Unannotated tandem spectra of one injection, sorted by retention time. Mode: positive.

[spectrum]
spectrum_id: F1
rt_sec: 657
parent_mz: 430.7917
#MZ  Int.
149.022  13
158.964  20
158.989  8
161.018  7
226.951  100
227.954  10
265.961  8
311.306  9
365.202  7
428.263  9

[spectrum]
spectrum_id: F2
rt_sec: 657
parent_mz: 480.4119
#MZ  Int.
175.959  12
226.948  19
228.233  16
242.287  16
256.262  23
441.298  100
442.296  29
477.218  15
477.315  14
478.322  17

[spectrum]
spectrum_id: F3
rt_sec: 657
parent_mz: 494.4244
#MZ  Int.
158.962  57
226.954  100
242.296  43
362.926  59
395.174  38
453.770  59
455.314  64
456.316  59
492.291  67
492.546  71

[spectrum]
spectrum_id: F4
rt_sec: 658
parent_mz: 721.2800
#MZ  Int.
223.139  31
226.953  99
247.210  33
362.927  32
467.260  100
495.258  31
495.293  82
685.436  41
717.525  42
718.820  87

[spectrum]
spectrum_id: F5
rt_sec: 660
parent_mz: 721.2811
#MZ  Int.
135.116  19
203.055  21
226.952  32
283.229  24
284.230  20
467.261  100
468.262  31
495.292  63
496.297  37
718.813  47

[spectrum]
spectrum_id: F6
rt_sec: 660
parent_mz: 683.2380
#MZ  Int.
158.965  63
170.088  71
226.946  58
229.068  58
271.081  54
283.224  55
295.184  100
362.931  66
430.916  56
681.364  94

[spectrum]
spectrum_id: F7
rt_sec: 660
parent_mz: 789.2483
#MZ  Int.
158.966  18
226.947  26
371.165  14
467.260  20
495.294  13
721.485  100
722.484  50
723.486  15
743.462  16
787.460  13

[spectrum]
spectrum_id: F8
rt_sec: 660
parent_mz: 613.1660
#MZ  Int.
158.965  65
216.928  83
227.045  50
253.888  100
453.798  58
498.892  50
553.278  53
610.512  66
611.440  61
611.653  59

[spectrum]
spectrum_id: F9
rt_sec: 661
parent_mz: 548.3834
#MZ  Int.
165.092  48
311.186  55
357.138  45
362.881  48
503.316  48
505.135  55
545.367  48
545.420  58
546.388  67
546.434  100

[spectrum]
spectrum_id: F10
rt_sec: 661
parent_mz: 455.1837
#MZ  Int.
181.947  30
216.922  43
229.236  30
245.102  30
252.876  30
253.866  32
413.249  32
452.486  100
453.288  62
453.481  72

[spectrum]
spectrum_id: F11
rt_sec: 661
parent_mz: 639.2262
#MZ  Int.
243.118  54
283.255  100
292.302  63
300.957  72
336.919  63
401.944  73
513.111  60
569.314  68
636.386  58
636.924  86

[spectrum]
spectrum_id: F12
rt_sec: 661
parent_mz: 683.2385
#MZ  Int.
129.995  62
141.127  51
158.966  52
214.114  53
226.950  100
581.325  52
613.341  79
680.395  57
681.396  70
681.496  52

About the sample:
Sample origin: Cyanobacteria
Instrument: maXis
Preparation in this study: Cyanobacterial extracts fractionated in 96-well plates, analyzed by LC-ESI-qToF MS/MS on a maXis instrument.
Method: LC-ESI-qToF MS/MS, maXis
Project: Cyanobacteria
